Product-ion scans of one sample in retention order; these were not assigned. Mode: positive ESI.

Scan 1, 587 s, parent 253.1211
105.033|5 / 175.075|87 / 178.077|3 / 179.106|4 / 193.100|2 / 207.080|9 / 220.088|4 / 235.111|100 / 253.121|79

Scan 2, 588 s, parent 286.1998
95.085|5 / 107.085|4 / 135.080|7 / 149.132|10 / 153.090|5 / 163.147|5 / 167.106|18 / 173.132|10 / 191.142|22 / 195.137|19 / 209.153|7 / 219.137|9 / 223.168|100 / 233.153|3 / 237.148|9 / 251.163|7 / 255.158|7 / 269.173|24

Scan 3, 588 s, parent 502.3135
95.085|5 / 107.085|5 / 109.101|4 / 119.085|5 / 123.116|4 / 133.101|4 / 147.117|4 / 159.117|4 / 171.116|4 / 173.132|4 / 175.111|4 / 177.127|4 / 217.122|31 / 407.258|3 / 439.246|4 / 449.279|4 / 467.284|19 / 485.289|100

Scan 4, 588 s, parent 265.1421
95.085|10 / 107.049|51 / 145.101|16 / 149.059|11 / 149.096|9 / 159.117|21 / 163.111|12 / 177.054|71 / 187.111|25 / 187.147|15 / 191.106|12 / 205.122|47 / 205.159|19 / 215.106|14 / 233.116|49 / 233.152|28 / 247.169|10 / 265.142|100

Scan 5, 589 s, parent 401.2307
107.085|16 / 123.080|16 / 191.142|20 / 211.096|15 / 217.121|25 / 225.126|17 / 281.188|15 / 303.190|31 / 309.183|48 / 323.199|30 / 327.194|57 / 341.211|13 / 351.195|18 / 359.222|15 / 360.222|15 / 369.205|49 / 383.219|19 / 401.230|100

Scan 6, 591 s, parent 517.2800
93.070|38 / 95.085|55 / 107.085|49 / 109.064|38 / 109.101|41 / 119.085|37 / 121.101|50 / 123.080|44 / 133.100|47 / 135.080|43 / 149.096|33 / 157.101|51 / 159.116|37 / 161.096|33 / 163.111|32 / 173.096|36 / 239.106|39 / 517.276|100

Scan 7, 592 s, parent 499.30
81.070|62 / 93.070|76 / 95.085|100 / 107.085|84 / 109.101|85 / 119.085|93 / 121.101|66 / 133.101|68 / 135.080|77 / 135.116|72 / 145.100|68 / 147.116|61 / 159.116|66 / 161.096|70 / 174.127|60 / 185.132|67 / 217.121|67 / 467.244|69

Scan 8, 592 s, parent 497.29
81.070|26 / 93.069|27 / 95.085|42 / 107.085|43 / 109.101|29 / 119.085|30 / 121.101|42 / 133.101|36 / 145.101|34 / 149.096|28 / 159.116|33 / 161.095|27 / 171.116|25 / 173.096|25 / 213.126|33 / 215.105|26 / 479.311|31 / 497.289|100

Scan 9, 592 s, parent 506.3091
81.070|54 / 93.069|56 / 95.085|55 / 107.085|84 / 109.064|52 / 109.101|65 / 119.085|85 / 121.101|87 / 123.080|53 / 133.100|68 / 147.116|64 / 149.096|55 / 161.095|66 / 173.131|53 / 175.110|58 / 189.126|50 / 471.274|100 / 489.242|52

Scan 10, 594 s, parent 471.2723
81.070|60 / 93.070|45 / 95.085|69 / 107.085|77 / 109.101|54 / 119.085|52 / 121.101|53 / 123.117|41 / 133.100|52 / 145.100|67 / 147.116|53 / 157.101|46 / 159.116|47 / 171.116|43 / 173.132|48 / 175.111|48 / 189.126|44 / 453.264|100

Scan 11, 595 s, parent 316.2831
88.075|100 / 106.086|28 / 255.231|53 / 316.283|36

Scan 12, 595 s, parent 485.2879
95.085|10 / 107.085|10 / 109.101|8 / 119.085|10 / 121.101|9 / 133.100|9 / 135.080|8 / 145.101|8 / 159.116|10 / 175.111|7 / 187.111|6 / 203.142|7 / 215.106|6 / 217.121|6 / 441.261|10 / 449.266|9 / 467.278|68 / 485.293|100

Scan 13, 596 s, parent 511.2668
95.085|13 / 107.085|9 / 109.065|9 / 109.101|10 / 119.085|11 / 121.101|11 / 133.101|10 / 135.080|8 / 145.100|8 / 149.095|9 / 157.100|9 / 159.116|8 / 185.132|8 / 189.127|5 / 217.122|9 / 449.267|11 / 467.277|60 / 511.266|100

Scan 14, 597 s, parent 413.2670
95.085|8 / 101.096|100 / 107.085|9 / 109.101|7 / 121.101|7 / 147.080|15 / 161.096|21 / 173.095|9 / 175.111|9 / 185.096|7 / 187.111|36 / 225.127|24 / 227.142|8 / 265.158|23 / 311.163|9 / 335.236|13 / 363.232|11 / 381.242|73

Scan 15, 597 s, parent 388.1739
81.070|33 / 93.070|14 / 107.085|15 / 109.064|36 / 121.101|13 / 141.091|14 / 145.101|16 / 204.065|13 / 216.065|100 / 218.081|27 / 230.081|55 / 289.178|14 / 311.164|15 / 321.205|13 / 339.193|36 / 356.148|78 / 370.244|16 / 371.183|15

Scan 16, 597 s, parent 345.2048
81.070|4 / 95.085|5 / 107.085|4 / 173.132|4 / 183.116|13 / 185.132|4 / 197.132|4 / 201.126|82 / 229.121|4 / 239.178|11 / 249.163|10 / 267.173|34 / 285.183|100 / 295.168|29 / 299.199|4 / 313.178|5 / 327.194|39 / 345.205|28

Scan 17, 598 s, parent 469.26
81.070|21 / 93.070|19 / 95.085|24 / 105.069|18 / 107.085|31 / 109.101|18 / 119.085|29 / 121.100|23 / 133.101|22 / 145.101|25 / 147.116|18 / 159.116|21 / 161.095|18 / 171.116|20 / 187.111|20 / 217.121|20 / 437.230|19 / 469.257|100

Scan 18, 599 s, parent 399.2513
87.080|16 / 95.085|20 / 107.085|17 / 109.101|19 / 147.080|18 / 151.111|17 / 161.095|69 / 175.111|33 / 179.106|26 / 187.111|100 / 225.127|52 / 265.157|17 / 267.173|21 / 313.178|18 / 335.235|13 / 353.246|18 / 363.230|30 / 381.241|88

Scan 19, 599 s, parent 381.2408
95.085|22 / 109.101|16 / 119.085|12 / 133.101|11 / 147.080|30 / 147.116|15 / 161.095|50 / 175.111|31 / 179.106|25 / 185.095|17 / 187.111|77 / 223.111|12 / 225.127|59 / 227.142|11 / 265.157|49 / 335.235|24 / 363.231|35 / 381.242|100

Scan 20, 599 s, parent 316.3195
85.101|2 / 88.075|18 / 106.086|25 / 255.230|3 / 267.194|1 / 298.309|1 / 316.319|100

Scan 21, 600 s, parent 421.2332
95.085|11 / 107.085|10 / 109.101|8 / 119.085|9 / 121.101|8 / 133.100|11 / 135.080|6 / 135.117|7 / 145.101|6 / 147.116|8 / 149.096|6 / 169.101|8 / 171.116|7 / 173.096|8 / 185.132|6 / 187.111|6 / 201.091|7 / 421.235|100

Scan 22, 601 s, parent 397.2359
95.085|6 / 97.101|4 / 109.101|5 / 121.064|5 / 159.080|6 / 185.095|100 / 199.111|6 / 223.111|15 / 241.122|5 / 263.142|11 / 265.157|6 / 311.162|8 / 333.220|5 / 351.231|7 / 361.215|10 / 379.225|30 / 379.306|5 / 397.240|6

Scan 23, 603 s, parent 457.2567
81.070|37 / 93.069|33 / 95.085|41 / 107.085|45 / 109.101|42 / 119.085|38 / 121.101|52 / 123.080|40 / 133.101|38 / 145.100|39 / 159.116|41 / 201.126|31 / 213.126|31 / 225.126|44 / 379.226|48 / 397.237|80 / 439.242|32 / 457.261|100

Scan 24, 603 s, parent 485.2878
81.070|35 / 95.085|49 / 105.070|29 / 107.085|40 / 109.064|29 / 109.101|45 / 119.085|50 / 121.101|52 / 133.101|35 / 145.100|35 / 149.095|29 / 157.101|30 / 159.117|43 / 161.096|35 / 189.127|29 / 203.143|35 / 467.279|54 / 485.290|100

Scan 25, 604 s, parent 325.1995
111.043|5 / 115.038|3 / 153.054|9 / 181.049|5 / 181.121|3 / 191.106|6 / 209.116|100 / 219.101|3 / 237.111|81 / 251.126|3 / 269.137|17 / 293.173|7 / 325.200|4

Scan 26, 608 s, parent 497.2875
93.070|18 / 95.085|28 / 107.085|27 / 109.101|25 / 119.085|21 / 121.064|17 / 121.101|25 / 133.101|23 / 135.080|16 / 135.116|22 / 159.117|20 / 161.095|19 / 171.116|19 / 173.132|22 / 177.127|18 / 215.106|41 / 479.277|27 / 497.287|100

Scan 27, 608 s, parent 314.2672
81.070|31 / 83.085|24 / 85.065|55 / 95.085|54 / 97.101|25 / 109.101|35 / 121.101|23 / 175.148|52 / 177.163|40 / 193.158|29 / 195.174|36 / 210.184|27 / 212.200|44 / 228.195|54 / 279.230|20 / 296.257|21 / 297.241|100 / 314.265|45

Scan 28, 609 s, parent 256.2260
81.070|63 / 83.085|32 / 93.069|17 / 95.085|100 / 97.101|69 / 107.085|13 / 109.101|47 / 111.116|24 / 121.101|39 / 123.116|29 / 133.101|24 / 135.117|12 / 137.132|22 / 139.111|27 / 147.116|12 / 203.179|69 / 221.189|34 / 256.226|33

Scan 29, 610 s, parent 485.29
95.085|100 / 107.085|79 / 109.101|83 / 119.085|91 / 121.101|82 / 123.080|55 / 123.116|46 / 133.100|61 / 135.080|51 / 145.101|52 / 147.080|50 / 147.116|48 / 157.101|53 / 159.116|59 / 161.095|59 / 171.117|48 / 173.096|50 / 467.283|68

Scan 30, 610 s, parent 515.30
95.085|23 / 105.070|25 / 107.085|27 / 109.101|24 / 115.039|21 / 119.085|19 / 121.101|26 / 135.080|20 / 145.100|24 / 147.116|17 / 149.095|18 / 159.117|19 / 161.095|18 / 213.127|25 / 383.259|25 / 455.276|23 / 483.272|27 / 515.300|100

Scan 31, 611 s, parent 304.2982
80.049|2 / 91.054|43 / 212.236|24 / 304.298|100

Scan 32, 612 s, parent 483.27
81.070|24 / 93.070|21 / 95.085|34 / 107.085|25 / 119.085|28 / 121.101|26 / 133.101|23 / 145.100|20 / 147.116|22 / 149.095|19 / 159.116|24 / 161.096|26 / 173.095|20 / 175.111|24 / 187.111|20 / 391.186|25 / 465.260|18 / 483.272|100

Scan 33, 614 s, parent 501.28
81.070|32 / 93.070|30 / 95.085|28 / 107.085|38 / 109.101|30 / 119.085|39 / 121.100|44 / 123.117|27 / 133.101|32 / 135.116|26 / 145.101|40 / 147.116|27 / 159.116|31 / 161.095|30 / 171.116|29 / 185.132|29 / 189.127|27 / 501.280|100

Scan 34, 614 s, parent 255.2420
130.158|100 / 156.137|11 / 255.241|32

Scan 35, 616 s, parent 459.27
81.070|43 / 95.085|42 / 105.070|31 / 107.085|53 / 109.065|18 / 109.101|44 / 119.085|36 / 121.101|31 / 123.116|17 / 133.101|26 / 147.116|46 / 159.117|36 / 161.096|18 / 173.096|18 / 175.111|18 / 427.244|17 / 441.259|34 / 459.271|100

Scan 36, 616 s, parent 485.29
81.070|85 / 89.059|80 / 93.070|68 / 95.085|96 / 107.085|83 / 109.101|86 / 119.085|100 / 121.101|92 / 133.100|87 / 135.116|60 / 145.100|58 / 149.096|60 / 159.116|77 / 173.096|60 / 175.111|60 / 215.106|57 / 453.261|54 / 467.277|62

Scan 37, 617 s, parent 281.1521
119.085|3 / 133.064|3 / 175.075|100 / 235.111|5 / 248.118|4 / 249.184|2 / 263.142|91 / 281.152|57

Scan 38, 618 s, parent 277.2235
95.086|3 / 105.070|3 / 107.085|3 / 109.101|3 / 121.101|3 / 133.101|7 / 145.064|3 / 157.100|3 / 159.117|3 / 161.095|7 / 180.110|8 / 185.132|6 / 203.105|12 / 217.123|3 / 217.159|14 / 235.168|17 / 236.172|100 / 245.153|16

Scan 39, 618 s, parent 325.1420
107.085|6 / 109.101|6 / 165.069|8 / 179.085|100 / 205.064|20 / 207.116|30 / 209.116|7 / 251.106|10 / 251.142|8 / 264.150|8 / 265.121|14 / 265.157|9 / 279.172|11 / 293.152|14 / 307.131|16 / 307.168|7 / 308.293|7 / 325.140|9

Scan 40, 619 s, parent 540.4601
81.070|6 / 83.085|6 / 85.101|7 / 95.085|11 / 97.101|3 / 109.101|7 / 119.085|2 / 123.116|3 / 133.100|2 / 175.148|3 / 193.158|2 / 210.184|12 / 228.195|4 / 257.246|2 / 313.272|100 / 523.432|2

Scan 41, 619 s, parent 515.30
95.085|30 / 107.085|34 / 109.064|22 / 109.101|30 / 119.085|26 / 121.101|25 / 123.080|20 / 123.116|18 / 133.101|24 / 135.080|20 / 135.116|20 / 145.101|21 / 159.117|30 / 163.111|24 / 171.116|21 / 177.127|12 / 187.111|25 / 515.298|100

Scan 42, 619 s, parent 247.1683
89.059|12 / 103.039|8 / 105.070|6 / 107.070|10 / 117.054|10 / 119.085|9 / 131.085|10 / 145.101|49 / 159.116|39 / 163.111|7 / 173.096|5 / 173.132|8 / 187.148|7 / 191.106|24 / 201.163|41 / 205.122|15 / 219.174|10 / 247.168|100

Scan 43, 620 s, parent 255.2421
83.085|2 / 130.159|100 / 156.138|11 / 255.242|45

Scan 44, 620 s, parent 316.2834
88.075|49 / 106.086|100 / 255.231|21 / 298.273|3 / 316.283|16

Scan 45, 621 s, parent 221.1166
105.069|4 / 119.085|4 / 133.101|4 / 137.059|13 / 147.079|2 / 147.116|4 / 151.075|3 / 161.096|100 / 161.132|3 / 165.054|81 / 165.091|4 / 175.111|24 / 179.106|62 / 189.090|4 / 193.121|4 / 203.106|25 / 221.116|84

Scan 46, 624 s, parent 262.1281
116.052|51 / 172.115|100 / 262.126|29

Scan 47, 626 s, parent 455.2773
95.085|23 / 107.085|22 / 109.101|23 / 119.085|20 / 121.101|21 / 133.101|22 / 135.080|20 / 137.096|37 / 145.100|61 / 157.101|22 / 159.080|23 / 159.116|19 / 171.116|20 / 187.111|20 / 215.106|23 / 237.111|22 / 423.251|21 / 455.284|100

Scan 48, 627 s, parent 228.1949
81.070|43 / 83.085|31 / 95.085|100 / 97.101|26 / 109.101|62 / 111.080|11 / 116.951|22 / 117.959|15 / 118.967|12 / 119.085|21 / 133.100|20 / 134.962|17 / 147.116|11 / 151.148|11 / 163.965|37 / 175.147|81 / 193.158|30 / 228.196|17

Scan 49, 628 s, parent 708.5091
174.127|3 / 327.076|13 / 383.139|28 / 439.201|60 / 495.264|100 / 551.327|44 / 607.389|56 / 663.452|37

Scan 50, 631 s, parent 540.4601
81.070|7 / 83.085|5 / 85.101|6 / 93.069|2 / 95.085|10 / 97.101|3 / 107.085|2 / 109.101|7 / 123.116|3 / 133.101|2 / 175.147|4 / 210.184|11 / 228.195|4 / 313.272|100

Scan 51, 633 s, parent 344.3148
88.075|100 / 106.086|25 / 283.262|52 / 295.225|3 / 344.315|39

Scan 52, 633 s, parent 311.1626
133.064|3 / 222.103|49 / 223.112|3 / 251.142|100 / 279.137|78 / 311.165|4

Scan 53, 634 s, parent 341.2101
81.070|2 / 95.085|2 / 105.070|4 / 107.085|2 / 109.101|2 / 119.085|2 / 121.101|2 / 135.080|1 / 135.116|2 / 217.122|20 / 239.142|2 / 277.179|1 / 281.188|8 / 295.205|12 / 305.188|2 / 309.183|4 / 323.199|11 / 341.210|100

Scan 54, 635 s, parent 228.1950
81.070|45 / 83.085|39 / 93.070|12 / 95.085|100 / 97.064|10 / 97.101|27 / 109.101|62 / 116.952|10 / 118.967|10 / 119.085|15 / 133.101|22 / 147.116|12 / 151.148|10 / 163.964|19 / 175.148|75 / 193.158|33 / 211.168|13 / 228.198|14

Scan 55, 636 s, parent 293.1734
101.059|91 / 129.054|100 / 191.106|19 / 204.113|2 / 233.153|85 / 261.147|86 / 293.177|4

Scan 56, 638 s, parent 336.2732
83.085|5 / 85.101|27 / 87.044|5 / 89.059|7 / 107.070|5 / 117.054|100 / 119.070|3 / 147.065|2 / 151.096|7 / 179.091|27 / 319.248|6

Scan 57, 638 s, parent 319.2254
83.085|12 / 85.101|31 / 87.044|6 / 89.059|18 / 107.070|6 / 109.101|4 / 117.054|100 / 121.101|13 / 149.096|4 / 151.096|8 / 163.111|37 / 179.091|9 / 227.179|5 / 245.188|4 / 269.189|10 / 287.200|6 / 301.214|4 / 319.228|22

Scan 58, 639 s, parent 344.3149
81.070|3 / 85.101|2 / 88.075|100 / 93.070|2 / 95.085|5 / 106.086|25 / 107.085|2 / 121.100|3 / 277.215|6 / 283.262|50 / 295.225|8 / 344.314|42

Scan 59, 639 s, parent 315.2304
81.070|2 / 95.085|2 / 118.068|3 / 203.106|100 / 255.173|3 / 259.168|63 / 283.132|3 / 283.168|5 / 315.231|10

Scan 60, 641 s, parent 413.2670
95.085|18 / 107.085|16 / 109.101|16 / 151.111|14 / 161.096|22 / 175.111|90 / 179.106|23 / 186.103|11 / 201.127|100 / 202.134|14 / 239.142|43 / 279.172|15 / 281.189|21 / 327.194|21 / 349.251|12 / 367.261|19 / 377.246|26 / 395.257|85

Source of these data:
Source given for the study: environmental samples
Mass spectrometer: Q Exactive
Study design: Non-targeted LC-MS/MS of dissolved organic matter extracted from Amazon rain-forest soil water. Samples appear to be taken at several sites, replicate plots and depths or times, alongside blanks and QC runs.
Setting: Amazon rain-forest soil
Extract: solid phase extraction (PPL), methanol
Method: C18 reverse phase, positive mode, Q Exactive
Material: soil dissolved organic matter
Dataset: Soil DOM
Keywords: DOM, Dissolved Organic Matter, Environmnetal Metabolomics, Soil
